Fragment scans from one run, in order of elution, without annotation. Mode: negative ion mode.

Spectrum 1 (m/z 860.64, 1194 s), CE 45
102.88 : 49; 104.99 : 49; 114.18 : 51; 117.05 : 51; 141.32 : 56; 166.68 : 44; 195.77 : 45; 346.43 : 52; 358.55 : 68; 375.54 : 56; 499.03 : 51; 648.30 : 42; 755.49 : 48; 759.13 : 50; 803.30 : 50; 814.65 : 100

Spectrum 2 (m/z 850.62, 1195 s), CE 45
107.27 : 69; 112.88 : 89; 144.47 : 77; 160.14 : 78; 176.50 : 95; 187.59 : 76; 243.42 : 77; 255.99 : 80; 343.27 : 76; 416.39 : 87; 419.28 : 77; 547.23 : 76; 743.56 : 88; 783.13 : 76; 850.63 : 100

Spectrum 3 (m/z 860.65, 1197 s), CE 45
103.22 : 71; 106.89 : 83; 108.43 : 73; 117.34 : 64; 127.24 : 67; 148.45 : 95; 151.07 : 77; 168.33 : 69; 176.89 : 74; 179.24 : 68; 222.01 : 68; 262.69 : 66; 315.06 : 72; 317.49 : 74; 325.51 : 73; 346.50 : 76; 482.60 : 77; 814.63 : 100

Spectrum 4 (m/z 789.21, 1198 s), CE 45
106.98 : 16; 120.28 : 18; 137.90 : 15; 139.48 : 19; 152.25 : 16; 155.27 : 20; 166.02 : 20; 189.69 : 15; 216.76 : 19; 221.98 : 17; 227.83 : 16; 229.80 : 18; 297.45 : 22; 324.38 : 16; 376.44 : 17; 410.00 : 16; 508.86 : 16; 516.72 : 16; 587.96 : 16; 789.21 : 100

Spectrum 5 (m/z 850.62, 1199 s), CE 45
104.68 : 84; 139.46 : 76; 149.30 : 91; 179.92 : 85; 192.19 : 81; 195.55 : 71; 212.97 : 80; 235.06 : 100; 241.49 : 79; 264.58 : 79; 323.65 : 86; 402.20 : 82; 423.05 : 98; 470.74 : 77; 471.88 : 82; 492.04 : 81; 499.76 : 79; 517.04 : 94; 826.11 : 90; 837.19 : 93

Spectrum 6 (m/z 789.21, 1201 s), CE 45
123.99 : 18; 127.74 : 19; 138.83 : 20; 174.72 : 17; 181.29 : 20; 192.91 : 23; 220.67 : 18; 225.31 : 19; 226.39 : 18; 268.03 : 21; 312.23 : 18; 315.33 : 19; 316.89 : 21; 471.08 : 21; 484.60 : 22; 500.93 : 18; 574.42 : 23; 604.49 : 20; 622.08 : 24; 669.44 : 25; 789.21 : 100

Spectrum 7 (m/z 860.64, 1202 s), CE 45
106.14 : 82; 110.58 : 91; 119.97 : 75; 120.46 : 86; 148.74 : 96; 162.45 : 86; 249.14 : 81; 249.58 : 100; 348.16 : 82; 361.21 : 91; 576.12 : 91; 659.52 : 83; 737.32 : 98

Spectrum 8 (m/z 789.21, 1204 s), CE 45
107.33 : 12; 127.42 : 14; 134.52 : 11; 149.52 : 12; 149.88 : 11; 225.38 : 11; 282.52 : 12; 298.34 : 13; 301.72 : 13; 322.42 : 14; 433.65 : 13; 520.29 : 13; 559.87 : 14; 718.56 : 13; 789.21 : 100

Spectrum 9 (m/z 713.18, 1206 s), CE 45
121.81 : 25; 181.10 : 27; 182.90 : 25; 234.97 : 25; 270.29 : 30; 304.86 : 30; 321.12 : 30; 363.69 : 24; 669.19 : 85; 675.63 : 24; 713.18 : 100

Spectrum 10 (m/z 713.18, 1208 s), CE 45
103.24 : 34; 105.28 : 26; 112.33 : 24; 117.19 : 29; 117.79 : 25; 124.05 : 25; 133.37 : 24; 152.78 : 25; 154.13 : 29; 160.41 : 26; 165.40 : 25; 196.45 : 24; 199.53 : 28; 199.77 : 21; 199.78 : 21; 214.86 : 30; 277.00 : 24; 293.63 : 24; 303.95 : 22; 313.14 : 24; 367.28 : 28; 471.07 : 28; 612.13 : 27; 713.18 : 100

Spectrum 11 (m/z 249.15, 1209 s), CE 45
126.84 : 50; 133.43 : 47; 134.55 : 52; 146.82 : 45; 148.62 : 40; 164.35 : 41; 171.55 : 44; 178.40 : 36; 204.92 : 42; 236.91 : 38; 249.15 : 100

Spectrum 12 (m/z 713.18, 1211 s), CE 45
101.37 : 20; 128.73 : 19; 148.71 : 18; 160.11 : 21; 175.79 : 18; 237.72 : 20; 263.28 : 21; 291.37 : 21; 307.90 : 21; 310.31 : 17; 351.59 : 20; 365.48 : 18; 424.15 : 23; 514.22 : 21; 519.71 : 18; 669.20 : 25; 713.18 : 100

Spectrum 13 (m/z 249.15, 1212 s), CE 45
101.92 : 90; 115.17 : 85; 137.26 : 99; 143.28 : 89; 149.97 : 95; 154.70 : 94; 168.31 : 100; 171.79 : 77; 183.14 : 96; 198.44 : 97; 219.31 : 81

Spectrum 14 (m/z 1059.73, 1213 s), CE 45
104.54 : 75; 113.72 : 74; 123.91 : 78; 133.87 : 74; 172.11 : 73; 208.84 : 78; 279.16 : 84; 288.19 : 88; 298.20 : 100; 306.08 : 74; 308.69 : 78; 308.96 : 89; 338.34 : 92; 406.41 : 68; 406.43 : 64; 430.62 : 73; 440.13 : 80; 460.42 : 72; 562.06 : 73; 571.30 : 77; 695.57 : 77; 791.30 : 71; 825.42 : 76; 887.30 : 79

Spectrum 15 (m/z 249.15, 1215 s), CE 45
108.86 : 100; 110.22 : 88; 147.48 : 77

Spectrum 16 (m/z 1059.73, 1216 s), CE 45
108.46 : 80; 111.40 : 90; 122.46 : 79; 165.50 : 83; 168.23 : 84; 169.61 : 79; 172.40 : 100; 184.07 : 84; 199.99 : 81; 201.14 : 86; 218.36 : 90; 314.35 : 86; 437.02 : 87; 541.50 : 83; 590.18 : 83; 741.34 : 80; 754.07 : 90; 780.01 : 83; 869.94 : 77

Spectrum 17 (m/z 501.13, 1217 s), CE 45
113.25 : 23; 116.24 : 23; 120.71 : 21; 137.46 : 20; 144.62 : 25; 154.62 : 20; 156.28 : 22; 202.32 : 22; 248.56 : 21; 258.66 : 27; 265.10 : 18; 288.05 : 19; 302.86 : 21; 331.32 : 23; 372.02 : 22; 402.23 : 20; 431.38 : 19; 501.13 : 100

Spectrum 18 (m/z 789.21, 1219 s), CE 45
101.78 : 17; 118.58 : 15; 125.63 : 15; 128.67 : 16; 152.38 : 15; 153.70 : 21; 159.92 : 15; 171.23 : 16; 178.68 : 15; 184.68 : 15; 204.47 : 17; 228.27 : 16; 238.54 : 17; 289.73 : 16; 729.13 : 18; 789.21 : 100

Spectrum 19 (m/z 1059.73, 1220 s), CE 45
107.08 : 80; 114.46 : 99; 218.69 : 85; 266.38 : 100; 273.65 : 88; 294.37 : 89; 302.31 : 83; 331.27 : 85; 334.17 : 79; 399.17 : 92; 406.57 : 92; 491.74 : 86; 579.77 : 80; 707.36 : 86

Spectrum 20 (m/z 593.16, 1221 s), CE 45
112.92 : 29; 136.92 : 28; 166.53 : 30; 185.09 : 32; 188.12 : 27; 190.83 : 31; 268.39 : 30; 308.08 : 36; 327.35 : 31; 340.67 : 32; 373.50 : 30; 377.16 : 27; 424.18 : 33; 452.35 : 35; 593.16 : 100; 593.36 : 32

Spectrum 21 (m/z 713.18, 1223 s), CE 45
103.31 : 37; 106.61 : 34; 107.18 : 34; 112.82 : 40; 113.75 : 37; 115.89 : 35; 122.59 : 33; 133.57 : 33; 142.36 : 42; 145.74 : 37; 184.48 : 37; 194.37 : 33; 265.91 : 31; 293.63 : 40; 309.31 : 31; 355.86 : 32; 375.82 : 29; 421.40 : 31; 451.10 : 34; 613.42 : 33; 633.60 : 30; 669.19 : 65; 713.18 : 100

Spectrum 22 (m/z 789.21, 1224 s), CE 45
111.16 : 22; 118.44 : 18; 120.03 : 17; 120.81 : 17; 131.99 : 18; 146.48 : 17; 152.73 : 19; 160.54 : 17; 172.22 : 20; 172.54 : 21; 175.08 : 21; 198.21 : 18; 207.95 : 19; 395.65 : 17; 400.58 : 18; 497.58 : 20; 516.41 : 21; 525.32 : 19; 772.99 : 18; 789.21 : 100

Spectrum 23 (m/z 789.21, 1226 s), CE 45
106.11 : 12; 117.80 : 15; 130.36 : 13; 138.60 : 13; 159.80 : 12; 185.48 : 14; 207.90 : 14; 251.56 : 13; 346.34 : 12; 369.59 : 14; 508.16 : 12; 650.33 : 12; 761.40 : 14; 789.21 : 100

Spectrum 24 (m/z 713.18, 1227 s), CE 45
100.08 : 18; 109.97 : 22; 127.31 : 21; 133.92 : 22; 142.98 : 19; 146.77 : 21; 237.42 : 22; 253.89 : 22; 290.66 : 24; 438.01 : 22; 713.18 : 100

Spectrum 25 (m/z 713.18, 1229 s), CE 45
100.29 : 17; 125.47 : 15; 132.09 : 17; 162.73 : 17; 221.15 : 20; 268.45 : 26; 301.48 : 17; 331.57 : 20; 439.94 : 18; 476.92 : 18; 531.96 : 18; 544.31 : 17; 669.19 : 25; 713.18 : 100

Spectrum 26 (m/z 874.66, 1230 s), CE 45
102.67 : 74; 116.44 : 75; 141.79 : 80; 143.55 : 100; 147.04 : 68; 156.74 : 85; 160.21 : 82; 179.08 : 87; 222.93 : 76; 290.08 : 82; 302.13 : 73; 319.36 : 93; 330.12 : 86; 364.65 : 75; 382.10 : 72; 491.12 : 93; 516.56 : 80; 623.23 : 94; 664.45 : 87; 720.36 : 85; 725.92 : 75; 755.83 : 82

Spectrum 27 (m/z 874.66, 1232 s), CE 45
107.14 : 89; 137.85 : 91; 147.47 : 82; 149.40 : 85; 154.74 : 74; 164.30 : 99; 255.59 : 100; 324.27 : 78; 545.88 : 81; 557.02 : 82; 623.01 : 80; 854.80 : 90

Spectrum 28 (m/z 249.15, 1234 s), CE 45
114.01 : 79; 120.94 : 90; 124.87 : 98; 126.02 : 100; 128.17 : 89; 129.22 : 74; 153.73 : 86; 177.49 : 87

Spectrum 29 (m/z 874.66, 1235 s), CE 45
101.61 : 68; 107.38 : 79; 113.52 : 71; 116.19 : 71; 147.72 : 100; 149.45 : 81; 156.33 : 79; 158.54 : 66; 185.52 : 69; 255.12 : 63; 292.46 : 67; 301.86 : 77; 317.51 : 72; 326.69 : 83; 597.92 : 80

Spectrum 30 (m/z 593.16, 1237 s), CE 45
103.43 : 29; 106.96 : 32; 107.52 : 30; 133.18 : 28; 139.58 : 37; 154.54 : 35; 172.52 : 28; 190.86 : 28; 202.00 : 29; 202.26 : 31; 263.90 : 33; 280.89 : 25; 301.88 : 28; 339.89 : 34; 415.29 : 29; 539.05 : 33; 593.16 : 100

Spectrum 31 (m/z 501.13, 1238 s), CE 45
110.04 : 21; 110.35 : 21; 110.48 : 21; 113.88 : 21; 116.53 : 21; 118.33 : 21; 157.63 : 24; 161.97 : 23; 179.78 : 20; 231.78 : 21; 254.33 : 21; 282.01 : 22; 386.53 : 22; 452.54 : 21; 501.13 : 100

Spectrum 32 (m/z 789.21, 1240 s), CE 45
102.32 : 20; 103.75 : 17; 116.06 : 15; 132.64 : 14; 143.64 : 17; 147.92 : 15; 170.19 : 18; 210.04 : 14; 277.58 : 17; 293.57 : 14; 294.80 : 17; 406.31 : 15; 461.96 : 19; 789.21 : 100

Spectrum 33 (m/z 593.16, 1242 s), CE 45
108.20 : 29; 113.03 : 26; 115.06 : 24; 116.86 : 30; 147.19 : 26; 175.11 : 28; 177.50 : 24; 261.99 : 25; 302.80 : 29; 406.81 : 27; 568.81 : 25; 593.16 : 100

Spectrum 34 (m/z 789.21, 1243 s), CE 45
102.72 : 18; 107.53 : 16; 114.81 : 15; 115.92 : 16; 117.44 : 15; 121.96 : 16; 145.61 : 16; 170.13 : 21; 179.61 : 16; 223.56 : 17; 234.12 : 15; 243.03 : 17; 270.15 : 18; 340.85 : 17; 390.55 : 19; 438.93 : 18; 449.32 : 16; 597.32 : 16; 733.65 : 16; 789.22 : 100

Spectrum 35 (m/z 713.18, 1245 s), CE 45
101.27 : 20; 102.00 : 21; 102.80 : 28; 103.05 : 25; 117.50 : 22; 118.03 : 20; 119.94 : 20; 130.37 : 22; 141.76 : 21; 180.84 : 19; 183.20 : 21; 215.41 : 28; 228.82 : 19; 234.16 : 22; 243.66 : 24; 256.98 : 22; 604.62 : 21; 669.19 : 32; 680.86 : 24; 713.18 : 100

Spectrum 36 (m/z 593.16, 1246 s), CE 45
102.07 : 24; 117.62 : 26; 125.22 : 26; 125.57 : 25; 127.49 : 23; 130.18 : 23; 131.65 : 27; 138.87 : 28; 143.92 : 27; 167.84 : 25; 201.23 : 27; 210.51 : 25; 242.93 : 27; 323.56 : 22; 435.09 : 24; 593.16 : 100

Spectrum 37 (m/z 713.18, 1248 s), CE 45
102.24 : 25; 105.47 : 24; 111.44 : 21; 122.00 : 21; 128.07 : 22; 128.35 : 22; 133.25 : 26; 139.94 : 25; 141.98 : 23; 179.87 : 22; 247.60 : 28; 249.22 : 23; 322.37 : 24; 343.48 : 19; 544.99 : 24; 713.17 : 100

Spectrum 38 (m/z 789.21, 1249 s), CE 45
116.02 : 16; 118.11 : 15; 128.33 : 15; 130.88 : 14; 165.27 : 16; 176.12 : 15; 183.08 : 18; 199.70 : 19; 249.28 : 15; 256.76 : 16; 266.43 : 17; 279.41 : 14; 306.35 : 15; 333.21 : 16; 412.37 : 20; 653.32 : 14; 683.29 : 19; 778.87 : 14; 789.21 : 100

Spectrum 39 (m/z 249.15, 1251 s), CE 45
109.35 : 86; 109.96 : 78; 115.53 : 87; 129.34 : 87; 132.45 : 96; 137.64 : 83; 138.79 : 75; 144.97 : 79; 173.83 : 100; 209.39 : 72; 233.23 : 95; 245.04 : 77

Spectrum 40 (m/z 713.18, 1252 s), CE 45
102.19 : 17; 198.47 : 18; 203.22 : 19; 224.20 : 17; 262.91 : 16; 271.13 : 22; 286.68 : 18; 296.04 : 18; 406.37 : 21; 418.56 : 17; 476.99 : 17; 680.70 : 20; 698.02 : 17; 713.18 : 100

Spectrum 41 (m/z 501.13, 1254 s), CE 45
104.04 : 19; 110.55 : 20; 115.75 : 19; 116.05 : 18; 147.39 : 19; 155.34 : 22; 164.62 : 19; 165.88 : 17; 179.04 : 18; 197.26 : 22; 207.81 : 22; 219.61 : 21; 253.05 : 21; 282.54 : 19; 412.43 : 18; 501.14 : 100

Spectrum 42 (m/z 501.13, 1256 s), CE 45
100.37 : 29; 115.45 : 29; 183.38 : 38; 210.71 : 35; 222.07 : 40; 243.71 : 41; 258.71 : 30; 340.95 : 43; 400.47 : 35; 414.12 : 35; 501.13 : 100

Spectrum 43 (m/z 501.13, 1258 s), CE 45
100.94 : 25; 103.95 : 24; 105.18 : 23; 111.27 : 27; 116.69 : 21; 141.26 : 29; 153.01 : 27; 157.37 : 25; 169.48 : 29; 187.86 : 28; 200.44 : 22; 213.81 : 23; 218.28 : 25; 234.40 : 24; 234.89 : 22; 255.78 : 28; 289.51 : 23; 392.22 : 30; 501.13 : 100

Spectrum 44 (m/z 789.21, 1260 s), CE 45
120.09 : 15; 141.79 : 18; 151.51 : 20; 161.53 : 14; 198.78 : 17; 224.69 : 15; 330.41 : 17; 522.38 : 14; 559.72 : 17; 675.43 : 15; 711.17 : 16; 789.21 : 100

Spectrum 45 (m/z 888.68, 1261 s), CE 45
113.71 : 42; 128.00 : 34; 128.31 : 41; 131.79 : 40; 139.90 : 36; 152.60 : 49; 159.81 : 40; 190.83 : 40; 212.21 : 39; 225.24 : 33; 236.51 : 37; 298.45 : 35; 307.75 : 45; 336.58 : 41; 339.91 : 37; 381.47 : 38; 547.74 : 36; 842.67 : 100

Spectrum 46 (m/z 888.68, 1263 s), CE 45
125.54 : 22; 148.81 : 28; 148.84 : 22; 166.88 : 25; 167.77 : 28; 187.02 : 23; 207.25 : 28; 270.74 : 24; 278.41 : 32; 399.47 : 29; 420.81 : 24; 425.17 : 25; 461.90 : 27; 775.81 : 29; 780.88 : 27; 842.68 : 100

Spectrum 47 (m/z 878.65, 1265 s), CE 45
111.58 : 26; 116.94 : 27; 120.06 : 26; 129.23 : 29; 136.10 : 26; 162.76 : 27; 197.34 : 27; 227.73 : 29; 263.92 : 28; 347.83 : 27; 353.19 : 30; 387.02 : 26; 434.97 : 27; 451.34 : 29; 479.56 : 33; 516.96 : 33; 566.34 : 26; 573.81 : 25; 683.45 : 28; 842.68 : 53; 878.65 : 100

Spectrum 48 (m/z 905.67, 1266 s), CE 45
117.06 : 35; 130.82 : 43; 187.25 : 36; 189.16 : 42; 213.56 : 38; 232.35 : 42; 258.67 : 36; 281.64 : 44; 305.31 : 40; 316.04 : 37; 344.37 : 40; 396.78 : 42; 404.81 : 47; 505.04 : 35; 813.69 : 36; 905.67 : 100

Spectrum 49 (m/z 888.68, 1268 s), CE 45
107.62 : 20; 108.68 : 18; 130.42 : 18; 142.91 : 19; 227.67 : 22; 236.42 : 21; 261.34 : 18; 263.21 : 17; 280.88 : 19; 286.16 : 19; 438.40 : 26; 567.35 : 19; 595.34 : 26; 634.92 : 21; 684.48 : 20; 797.91 : 16; 842.67 : 100

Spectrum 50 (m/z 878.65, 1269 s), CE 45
104.00 : 24; 106.04 : 21; 133.33 : 22; 142.43 : 22; 160.28 : 27; 192.30 : 25; 193.66 : 29; 213.42 : 20; 225.16 : 23; 227.44 : 24; 251.58 : 25; 281.57 : 24; 296.46 : 22; 326.49 : 24; 369.43 : 23; 384.11 : 22; 402.88 : 21; 458.25 : 26; 479.81 : 23; 527.63 : 22; 530.37 : 25; 535.85 : 25; 707.15 : 21; 842.66 : 37; 878.65 : 100

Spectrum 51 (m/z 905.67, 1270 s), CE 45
100.38 : 68; 101.36 : 42; 101.36 : 43; 107.88 : 60; 123.89 : 47; 144.87 : 60; 153.80 : 58; 186.85 : 50; 234.10 : 58; 257.79 : 50; 287.78 : 60; 555.94 : 56; 563.39 : 47; 620.49 : 50; 783.80 : 49; 905.67 : 100

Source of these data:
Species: Hevea collina
Acquired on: Thermo LTQ XL
Study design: Latex lipidomes of six Hevea species and varieties were compared to find lipid differences that may underlie latex properties. H. brasiliensis was compared with related Hevea species, using three biological replicates per sample.
Preparation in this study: Latex extracted with chloroform then methanol, with LPC 18:1-d7 internal standard. UltiMate 3000 with C18 column, LTQ Orbitrap XL, positive and negative modes. MS-DIAL processing.
Method: negative mode, reversed phase C18
Material: latex
Sample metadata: species: H. collina; chromatography: Reversed phase; CERI L-column3 C18 Metal-Free column (100 x 2mm, 2µm)
Data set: Comprehensive lipidomic analysis of six Hevea species and varieties related to latex biosynthesis
